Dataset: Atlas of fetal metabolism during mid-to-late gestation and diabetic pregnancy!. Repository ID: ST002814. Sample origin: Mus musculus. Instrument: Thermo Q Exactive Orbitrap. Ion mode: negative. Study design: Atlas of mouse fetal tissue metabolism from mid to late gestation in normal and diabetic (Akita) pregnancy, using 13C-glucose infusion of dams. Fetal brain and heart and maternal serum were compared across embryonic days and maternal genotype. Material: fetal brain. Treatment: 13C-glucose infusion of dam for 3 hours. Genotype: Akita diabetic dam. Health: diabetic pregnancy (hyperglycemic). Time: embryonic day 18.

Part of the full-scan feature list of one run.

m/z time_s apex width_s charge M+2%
295.123 95 6.6e4 18 - -
88.173 95 6.4e4 15 - -
90.952 95 5.1e4 15 - -
70.816 95 4.5e4 15 - -
182.946 95 4.5e4 48 - -
84.946 95 4.5e4 18 - -
811.530 95 4.2e4 24 - -
87.837 95 4.2e4 18 - -
340.248 98 2.0e5 18 - -
269.139 98 1.9e5 15 - -
599.319 98 1.9e5 24 - -
315.217 98 1.8e5 15 - -
244.137 98 1.8e5 15 - -
298.238 98 1.5e5 24 - -
227.107 98 1.5e5 18 - -
271.227 98 1.3e5 21 - -
293.175 98 1.3e5 18 - -
227.219 98 1.2e5 12 - -
421.154 98 1.2e5 21 - -
322.238 98 1.0e5 21 - -
299.258 98 1.0e5 21 - -
267.115 98 9.8e4 15 - -
524.297 98 9.3e4 21 - -
395.242 98 8.9e4 24 - -
346.176 98 7.9e4 18 - -
391.247 98 6.7e4 24 - -
270.207 98 5.9e4 24 - -
223.027 98 5.7e4 36 - -
70.317 98 5.6e4 21 - -
377.265 98 5.6e4 21 - -
276.232 102 1.7e5 27 - -
478.291 102 1.7e5 24 - -
281.320 102 1.5e5 27 - -
280.330 102 1.5e5 30 - -
341.279 102 1.4e5 24 - -
265.107 102 1.4e5 21 - -
253.144 102 1.2e5 15 - -
385.165 102 1.2e5 21 - -
301.201 102 1.1e5 15 - -
250.075 102 1.1e5 12 - -
210.149 102 1.1e5 18 - -
287.186 102 9.8e4 15 - -
99.080 102 9.8e4 18 - -
211.133 102 9.1e4 15 - -
329.232 102 8.7e4 24 - -
463.164 102 7.1e4 15 - -
329.268 102 7.0e4 27 - -
421.225 102 6.8e4 27 - -
344.280 102 6.6e4 24 - -
462.298 102 6.2e4 15 - -
252.232 102 5.3e4 18 - -
254.293 102 4.9e4 21 - -
127.038 102 3.8e4 51 - -
198.185 105 2.0e5 18 - -
436.282 105 1.6e5 21 - -
500.276 105 1.4e5 21 - -
182.938 105 1.3e5 30 - -
306.206 105 1.3e5 18 - -
155.106 105 1.3e5 18 - -
287.222 105 9.1e4 12 - -
330.264 105 8.5e4 15 - -
313.237 105 8.4e4 21 - -
571.287 105 7.8e4 15 - -
270.116 105 7.4e4 12 - -
798.541 105 6.8e4 12 - -
350.246 105 6.8e4 15 - -
339.265 105 6.0e4 15 - -
619.287 105 5.4e4 18 - -
273.170 105 4.7e4 18 - -
156.102 105 4.6e4 24 - -
554.307 108 1.5e5 21 - -
409.234 108 1.2e5 21 - -
528.292 108 1.1e5 21 - -
184.133 108 9.9e4 18 - -
800.557 108 8.7e4 21 - -
237.112 108 7.7e4 12 - -
299.222 108 6.8e4 12 - -
185.117 108 5.0e4 21 - -
200.092 108 4.2e4 24 - -
166.039 108 3.9e4 12 - -
171.101 111 1.4e5 21 - -
242.175 111 1.3e5 15 - -
148.951 111 1.2e5 18 - -
163.075 111 9.0e4 12 - -
227.160 111 8.2e4 21 - -
291.123 111 6.7e4 30 - -
344.243 111 6.2e4 15 - -
604.323 111 4.4e4 12 - -
182.898 113 1.6e5 48 - -
232.068 113 1.5e5 12 - -
285.206 113 1.3e5 15 - -
182.954 113 1.2e5 33 - -
142.098 113 1.2e5 12 - -
725.464 113 1.2e5 12 - -
246.080 113 1.1e5 15 - -
183.030 113 1.1e5 34 - -
186.149 113 1.0e5 12 - -
465.143 113 8.3e4 12 - -
184.893 113 5.7e4 57 - -
113.059 113 4.5e4 46 - -
